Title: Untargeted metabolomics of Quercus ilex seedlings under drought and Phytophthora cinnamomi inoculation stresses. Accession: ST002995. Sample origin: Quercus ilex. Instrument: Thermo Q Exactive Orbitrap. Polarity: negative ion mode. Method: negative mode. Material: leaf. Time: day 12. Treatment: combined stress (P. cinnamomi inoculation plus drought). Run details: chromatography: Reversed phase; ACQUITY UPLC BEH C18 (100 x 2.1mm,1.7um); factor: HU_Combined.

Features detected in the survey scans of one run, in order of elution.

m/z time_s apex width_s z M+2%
613.2289 418 7.9e5 3 1 -
415.1971 418 7.8e5 14 - -
333.1090 419 1.6e6 3 1 -
439.2910 419 8.2e5 3 - -
549.2162 419 6.0e6 3 1 -
535.2026 419 2.1e6 3 1 -
1035.6168 419 1.3e6 4 1 28
507.2780 419 8.9e5 3 - -
490.2715 419 7.8e5 8 - -
166.9936 419 5.8e6 52 - -
1017.6582 419 2.9e6 3 1 17
573.1796 419 2.8e6 3 1 -
939.6419 419 2.8e6 3 1 44
1001.6422 419 1.5e6 3 1 18
105.5201 419 7.7e5 3 - -
507.2082 420 4.8e6 4 1 -
575.1956 420 1.2e6 4 1 -
520.2475 420 9.3e5 3 - -
461.2029 420 8.6e5 3 1 -
105.5223 420 8.0e5 3 - -
479.1921 420 2.8e6 3 1 -
489.2680 420 2.7e6 9 - -
661.1173 420 8.2e5 3 - -
521.2022 421 8.1e6 3 1 5
567.2079 421 4.7e6 3 1 6
635.1954 421 2.4e6 3 1 9
445.2078 421 9.8e5 4 1 -
567.1730 421 1.1e6 4 1 -
569.3540 421 2.6e6 3 1 -
809.3023 421 1.7e6 3 1 14
637.3416 421 1.0e6 3 1 -
707.1230 421 7.9e5 4 1 -
567.1140 422 2.0e6 3 1 -
433.2078 422 1.8e6 3 1 -
511.2391 422 1.3e6 3 1 -
201.1131 422 1.3e6 3 - -
231.1599 422 1.3e6 3 - -
669.2611 422 1.2e6 5 - -
523.2388 422 8.1e5 8 1 -
489.1978 422 1.6e6 7 1 -
551.2493 422 9.5e5 3 1 42
280.8981 422 8.4e5 24 - -
653.1511 423 2.8e6 3 1 11
251.0899 423 1.4e6 3 1 -
667.2371 423 9.9e5 3 1 -
211.0975 423 9.1e5 3 - -
637.2476 423 2.6e6 3 1 -
487.2183 423 9.9e5 5 1 -
495.2446 424 9.7e5 3 1 -
491.1923 424 6.5e6 3 1 5
531.1140 424 2.4e6 3 1 -
537.1975 424 2.2e6 3 1 -
463.2185 424 1.1e6 4 1 -
481.1713 424 7.3e6 3 1 5
475.2184 424 2.5e6 5 1 -
605.1849 424 2.3e6 3 1 -
289.1057 424 1.3e6 3 1 -
617.2609 424 1.2e6 3 1 -
429.1763 424 9.1e5 14 1 -
343.2122 424 8.6e5 9 - -
549.1586 424 8.4e5 3 1 -
365.1002 424 8.3e5 3 - -
223.1338 424 2.7e6 3 1 -
335.1110 424 1.3e6 3 1 -
587.1954 425 3.2e6 5 1 -
441.1914 425 1.2e6 3 1 -
623.1404 425 5.3e6 3 1 10
519.2438 425 3.8e6 6 - -
445.2441 425 1.8e6 3 1 -
737.1333 425 1.4e6 3 1 -
497.2025 425 2.0e6 3 1 -
497.1663 425 1.8e6 3 1 -
559.2003 425 1.3e6 7 - -
273.0768 426 6.3e6 3 1 -
387.0695 426 1.6e6 3 1 -
559.2185 426 1.4e6 3 1 -
583.1661 426 9.7e5 3 1 -
245.1393 426 2.5e6 3 1 -
112.9816 426 2.4e6 9 - -
89.0244 426 1.6e6 205 - -
477.1976 426 8.3e6 3 1 4
113.9887 426 7.9e6 5 - -
643.1664 426 3.9e6 3 1 10
545.1849 426 1.8e6 3 1 -
597.2548 426 8.9e5 3 1 -
266.9188 427 1.3e6 16 - -
593.1297 427 6.8e6 3 1 7
619.2602 427 1.9e6 4 1 -
405.1764 427 8.9e5 3 - -
463.2549 428 1.1e6 4 1 -
511.2177 428 8.5e5 7 - -
110.9757 428 3.6e6 33 - -
195.0660 428 3.2e6 3 1 -
455.2133 428 1.7e6 3 1 -
309.0590 428 1.0e6 3 1 -
197.9631 428 8.8e5 31 - -
567.3382 429 3.3e6 3 1 -
669.2607 429 1.6e6 3 1 -
299.1861 429 1.2e6 3 1 -
635.3259 429 1.1e6 3 1 -
581.1868 429 8.1e5 3 1 -
481.2289 429 5.9e6 3 1 6
659.2704 429 1.7e6 3 1 -
543.2077 429 1.7e6 3 1 -
573.2183 429 9.6e5 3 1 -
549.2162 429 2.3e6 3 1 -
809.3023 429 1.6e6 3 1 17
236.0961 429 1.6e6 3 - -
537.2185 430 6.4e6 3 1 5
243.1600 430 2.5e6 6 - -
523.2390 430 1.8e6 3 1 -
627.2654 430 1.7e6 3 1 -
605.2061 430 9.9e5 3 1 -
250.9644 430 9.6e5 37 - -
201.1132 430 5.3e6 3 1 -
154.9735 430 3.8e6 53 - -
221.9467 430 2.6e6 48 - -
187.1339 430 1.3e6 3 - -
559.2001 431 2.3e6 4 1 -
445.2074 431 8.5e5 4 1 -
609.1248 431 8.1e5 3 1 -
174.9559 431 8.6e6 24 - -
657.2374 431 3.6e6 3 1 5
477.2340 431 2.5e6 3 1 -
603.1900 431 8.2e5 3 - -
496.2088 431 8.8e5 5 - -
503.2134 431 8.7e5 3 1 -
535.2027 432 3.0e6 3 1 -
641.2221 432 8.1e5 3 1 -
269.1393 432 1.2e6 4 1 -
91.0036 432 4.6e6 10 - -
164.9569 433 7.3e6 31 - -
373.1501 433 1.0e6 3 1 -
461.2393 433 9.8e5 6 - -
216.9283 433 8.6e5 19 - -
195.0661 433 3.9e6 3 1 -
223.1338 433 2.0e6 3 1 -
563.2323 433 1.2e6 3 1 -
643.1658 433 1.1e6 3 1 -
545.2227 433 9.5e5 4 1 19
226.9274 433 7.8e5 31 - -
495.2452 433 3.1e6 3 1 -
525.2336 433 2.5e6 3 1 -
232.9443 433 2.0e6 30 - -
533.2599 433 1.1e6 4 1 -
309.0589 434 1.2e6 3 - -
531.1140 434 1.2e6 5 1 -
611.2704 434 1.2e6 3 1 -
629.1869 434 8.2e6 3 1 8
505.1717 434 1.1e6 3 1 -
441.1915 434 1.4e6 3 1 -
513.2327 434 1.1e6 6 1 -
407.3012 435 3.8e6 3 1 5
101.9336 435 2.0e6 25 - -
423.0721 435 1.8e6 3 1 -
241.1445 435 1.4e6 3 - -
112.9815 435 2.6e6 11 - -
595.2393 435 2.0e6 3 1 -
545.2002 435 1.1e6 4 1 -
561.2162 435 4.4e6 4 1 -
499.1821 436 7.3e6 3 1 5
707.1226 436 1.3e6 3 - -
639.1354 436 1.0e6 3 1 -
593.1298 436 7.5e6 3 1 9
521.2025 436 7.7e5 3 1 -
423.2963 436 4.7e6 3 1 4
491.2838 436 4.2e6 5 1 -
549.2549 436 9.7e5 4 - -
669.2610 436 9.4e5 3 1 -
384.9350 437 7.2e6 18 - -
520.9096 437 2.6e6 17 1 -
445.2441 437 1.7e6 4 1 -
254.9263 437 1.2e6 18 - -
255.1600 437 1.2e6 3 1 -
415.1971 437 1.3e6 3 1 -
130.9440 438 8.8e6 17 - -
257.0818 438 6.4e6 2 1 -
371.0744 438 5.4e6 2 1 -
115.9205 438 2.9e6 22 - -
515.2127 438 2.1e6 2 1 -
651.1349 438 2.2e6 3 1 9
483.1850 438 1.4e6 4 1 -
373.1500 438 1.2e6 3 1 -
521.2229 438 1.1e6 11 - -
99.9256 438 7.6e5 18 - -
663.2627 439 1.9e6 2 1 -
625.2862 439 4.1e6 3 1 -
579.1382 439 5.4e6 4 1 -
567.3374 439 1.5e6 7 1 -
637.1654 439 9.1e5 8 1 -
537.2166 439 8.1e5 6 1 -
611.2709 440 1.0e6 1 - -
551.2689 440 1.0e6 5 1 -
496.2086 440 7.9e5 3 - -
524.1979 440 5.7e6 4 1 8
126.8041 440 2.9e6 3 - -
923.4127 440 1.4e6 3 1 -
425.0903 440 1.1e6 3 - -
505.2091 440 8.1e5 3 - -
339.0927 440 5.8e6 3 1 -
